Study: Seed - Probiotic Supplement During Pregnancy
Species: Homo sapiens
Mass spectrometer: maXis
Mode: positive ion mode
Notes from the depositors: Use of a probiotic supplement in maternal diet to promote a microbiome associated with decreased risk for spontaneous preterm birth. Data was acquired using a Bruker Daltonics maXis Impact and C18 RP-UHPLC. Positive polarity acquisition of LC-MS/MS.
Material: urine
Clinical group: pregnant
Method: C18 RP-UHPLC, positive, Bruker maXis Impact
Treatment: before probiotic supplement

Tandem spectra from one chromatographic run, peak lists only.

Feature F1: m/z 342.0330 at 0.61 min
m/e | Rel. Int.
--- | ---
138.0570 | 7
166.0508 | 100
167.0536 | 16
233.0379 | 9
260.0242 | 7
261.0329 | 7
262.9913 | 5
281.0055 | 6
290.9869 | 6
291.9950 | 10
308.9996 | 4

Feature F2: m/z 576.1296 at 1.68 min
m/e | Rel. Int.
--- | ---
105.0357 | 13
174.0249 | 48
192.0355 | 53
210.0438 | 31
218.0137 | 99
228.0560 | 12
236.0237 | 89
254.0346 | 100
272.0433 | 20
309.0907 | 26
310.0989 | 9
327.1021 | 40
345.1136 | 17
353.0849 | 18
397.0711 | 83
398.0763 | 13
415.0817 | 85
416.0850 | 19

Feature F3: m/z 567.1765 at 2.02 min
m/e | Rel. Int.
--- | ---
206.0477 | 4
259.0760 | 100
260.0800 | 15
277.0863 | 67
278.0887 | 10
287.1012 | 7
303.0655 | 16
309.0826 | 8
312.0691 | 5
344.1289 | 25
345.1352 | 6
461.1862 | 5
479.1993 | 8
523.1912 | 6
567.1728 | 12

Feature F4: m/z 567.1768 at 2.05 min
m/e | Rel. Int.
--- | ---
97.9929 | 10
116.0033 | 5
142.0179 | 6
188.0378 | 7
259.0764 | 99
260.0782 | 21
277.0873 | 100
278.0899 | 20
287.0993 | 9
303.0682 | 14
309.0858 | 10
312.0688 | 5
344.1276 | 25
395.1287 | 6
462.1683 | 5
479.1935 | 8
523.1812 | 7
567.1751 | 13

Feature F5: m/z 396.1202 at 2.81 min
m/e | Rel. Int.
--- | ---
172.0884 | 16
243.0884 | 100
244.0928 | 13
279.0857 | 22
295.0512 | 15
299.0455 | 15
313.0601 | 14
317.0553 | 13
331.0694 | 17
335.0671 | 15
341.0570 | 19
349.0825 | 22
355.0707 | 20
356.1208 | 13
359.0675 | 18
373.0823 | 18
377.1456 | 60
378.1480 | 13

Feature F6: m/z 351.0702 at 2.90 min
m/e | Rel. Int.
--- | ---
130.0663 | 100
131.0685 | 9
144.0833 | 12
172.0786 | 19
173.0731 | 5
176.0712 | 28
196.0734 | 7

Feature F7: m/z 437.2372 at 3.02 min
m/e | Rel. Int.
--- | ---
136.0886 | 4
220.1088 | 12
221.0427 | 4
235.1563 | 10
236.1575 | 4
437.2331 | 100

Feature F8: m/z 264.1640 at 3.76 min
m/e | Rel. Int.
--- | ---
77.0070 | 24
84.9622 | 6
95.0862 | 8
123.0832 | 14
144.9942 | 4
151.0767 | 100
152.0790 | 14
170.0623 | 5

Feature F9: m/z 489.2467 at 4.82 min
m/e | Rel. Int.
--- | ---
163.0018 | 19
181.0127 | 11
199.0220 | 100
200.0262 | 10
201.0250 | 5
217.0321 | 17
255.2137 | 5
313.2141 | 48
314.2169 | 12
315.2086 | 5
331.2243 | 31
332.2278 | 12
355.2181 | 6
489.2450 | 56

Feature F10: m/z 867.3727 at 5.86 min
m/e | Rel. Int.
--- | ---
453.1691 | 100
454.1697 | 30
455.1715 | 11

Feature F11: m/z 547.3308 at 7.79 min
m/e | Rel. Int.
--- | ---
319.1130 | 27
320.1148 | 4
375.1743 | 100
376.1769 | 21
377.1769 | 4
431.2343 | 32
432.2402 | 10
487.2925 | 9
509.2780 | 27
510.2814 | 8

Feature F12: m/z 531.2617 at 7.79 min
m/e | Rel. Int.
--- | ---
375.1747 | 11
376.1764 | 4
431.2315 | 5
432.2382 | 4
531.2621 | 100

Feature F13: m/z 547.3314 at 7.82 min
m/e | Rel. Int.
--- | ---
263.0463 | 12
319.1108 | 34
320.1128 | 6
375.1735 | 100
376.1766 | 30
431.2351 | 33
432.2399 | 7
487.2926 | 13
509.2794 | 27

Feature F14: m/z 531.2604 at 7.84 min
m/e | Rel. Int.
--- | ---
375.1721 | 16
376.1772 | 6
531.2622 | 100

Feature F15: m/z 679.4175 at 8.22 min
m/e | Rel. Int.
--- | ---
677.3885 | 5
679.4177 | 100

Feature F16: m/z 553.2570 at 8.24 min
m/e | Rel. Int.
--- | ---
419.1849 | 7
550.6291 | 60
551.6321 | 25
553.2543 | 100

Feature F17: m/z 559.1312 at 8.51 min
m/e | Rel. Int.
--- | ---
559.1308 | 100
559.4202 | 3

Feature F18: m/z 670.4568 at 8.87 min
m/e | Rel. Int.
--- | ---
184.8907 | 5
311.2966 | 9
670.4538 | 100

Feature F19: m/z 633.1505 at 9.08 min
m/e | Rel. Int.
--- | ---
73.0463 | 1
223.0672 | 1
225.0492 | 1
226.0670 | 1
269.0003 | 1
282.0452 | 1
285.0095 | 1
341.0196 | 1
355.0731 | 2
356.0722 | 2
357.0695 | 2
372.1080 | 1
373.1013 | 1
633.1503 | 100

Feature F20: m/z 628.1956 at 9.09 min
m/e | Rel. Int.
--- | ---
73.0500 | 21
149.0447 | 16
184.8901 | 12
207.0372 | 12
223.0653 | 47
224.0675 | 12
225.0461 | 18
267.0003 | 21
281.0528 | 20
285.0100 | 36
299.0641 | 41
355.0722 | 100
356.0705 | 43
357.0672 | 22
359.0283 | 23
360.0302 | 10
371.1009 | 15
429.0918 | 10

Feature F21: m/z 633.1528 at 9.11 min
m/e | Rel. Int.
--- | ---
357.0675 | 4
633.1479 | 100

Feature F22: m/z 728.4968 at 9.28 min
m/e | Rel. Int.
--- | ---
685.4365 | 5
728.4949 | 100

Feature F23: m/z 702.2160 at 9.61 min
m/e | Rel. Int.
--- | ---
149.0486 | 26
223.0635 | 69
224.0695 | 25
225.0420 | 22
225.0670 | 16
281.0515 | 20
285.0086 | 42
297.0842 | 16
299.0633 | 35
341.0175 | 37
355.0702 | 100
356.0731 | 33
357.0659 | 21
359.0342 | 39
371.1040 | 31
372.1013 | 27
445.1146 | 20
644.0192 | 28

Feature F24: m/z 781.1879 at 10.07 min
m/e | Rel. Int.
--- | ---
223.0643 | 3
282.0566 | 1
285.0087 | 2
299.0626 | 3
300.0678 | 2
342.0160 | 1
343.0205 | 1
355.0714 | 8
356.0726 | 3
357.0679 | 7
358.0688 | 2
359.0307 | 3
361.0257 | 2
371.1026 | 2
372.1047 | 1
430.0962 | 2
431.0838 | 2
781.1884 | 100

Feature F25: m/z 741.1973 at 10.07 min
m/e | Rel. Int.
--- | ---
147.0677 | 25
149.0467 | 56
167.0580 | 27
221.0844 | 30
225.0426 | 26
239.0946 | 30
281.0528 | 80
282.0535 | 19
285.0106 | 19
299.0641 | 100
300.0621 | 22
341.0195 | 53
344.9774 | 20
355.0729 | 26
359.0285 | 63
360.0310 | 19
415.0376 | 43
416.0416 | 21

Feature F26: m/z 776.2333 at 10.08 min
m/e | Rel. Int.
--- | ---
73.0481 | 8
223.0648 | 31
225.0455 | 10
267.0003 | 12
281.0540 | 21
285.0109 | 18
299.0628 | 30
300.0680 | 8
341.0209 | 20
355.0719 | 100
356.0705 | 37
357.0691 | 21
359.0287 | 30
371.1038 | 31
372.1010 | 12
429.0894 | 13
430.0899 | 14
445.1226 | 10

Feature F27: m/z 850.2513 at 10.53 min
m/e | Rel. Int.
--- | ---
149.0456 | 8
223.0649 | 23
281.0520 | 13
285.0095 | 12
297.0844 | 8
299.0645 | 28
300.0617 | 9
341.0183 | 17
355.0711 | 100
356.0713 | 34
357.0688 | 20
359.0304 | 24
360.0312 | 9
371.1012 | 43
372.1022 | 12
429.0900 | 25
430.0892 | 10
445.1194 | 14

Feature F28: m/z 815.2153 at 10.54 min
m/e | Rel. Int.
--- | ---
147.0662 | 13
149.0464 | 28
167.0565 | 13
221.0878 | 22
222.0865 | 11
225.0463 | 15
239.0961 | 32
281.0539 | 38
285.0109 | 19
299.0626 | 42
300.0616 | 13
341.0160 | 14
355.0713 | 100
356.0713 | 40
357.0692 | 18
359.0296 | 16
415.0374 | 15
429.0943 | 16

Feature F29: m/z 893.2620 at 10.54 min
m/e | Rel. Int.
--- | ---
149.0470 | 10
221.0849 | 11
223.0641 | 16
239.0967 | 11
281.0529 | 13
285.0103 | 10
299.0624 | 24
341.0201 | 11
355.0719 | 100
356.0713 | 36
357.0684 | 17
359.0287 | 24
371.1003 | 22
372.1019 | 11
415.0406 | 8
429.0891 | 21
430.0913 | 11
445.1167 | 9

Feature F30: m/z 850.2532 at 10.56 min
m/e | Rel. Int.
--- | ---
147.0675 | 11
223.0647 | 25
225.0443 | 12
266.9991 | 11
281.0512 | 21
297.0836 | 17
299.0621 | 23
300.0643 | 12
341.0193 | 24
355.0695 | 100
356.0734 | 32
357.0687 | 27
359.0288 | 36
371.1049 | 45
372.1043 | 13
429.0912 | 34
430.0918 | 14
445.1252 | 16

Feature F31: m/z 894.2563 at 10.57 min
m/e | Rel. Int.
--- | ---
221.0868 | 10
223.0640 | 19
225.0443 | 11
239.0966 | 15
281.0528 | 15
285.0081 | 14
299.0619 | 27
341.0171 | 22
355.0712 | 100
356.0687 | 42
357.0686 | 24
359.0301 | 27
360.0320 | 16
371.1042 | 28
373.0954 | 12
415.0370 | 14
429.0899 | 28
430.0926 | 17

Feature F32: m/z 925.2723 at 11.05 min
m/e | Rel. Int.
--- | ---
223.0658 | 22
281.0520 | 18
285.0101 | 15
297.0851 | 8
299.0632 | 28
341.0217 | 16
355.0718 | 100
356.0720 | 34
357.0706 | 21
359.0302 | 25
371.1035 | 40
372.1016 | 16
373.0970 | 10
429.0900 | 31
430.0930 | 12
431.0873 | 7
445.1207 | 14
446.1207 | 7

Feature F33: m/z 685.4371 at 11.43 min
m/e | Rel. Int.
--- | ---
685.4360 | 100

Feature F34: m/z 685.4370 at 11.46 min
m/e | Rel. Int.
--- | ---
685.2922 | 1
685.4378 | 100
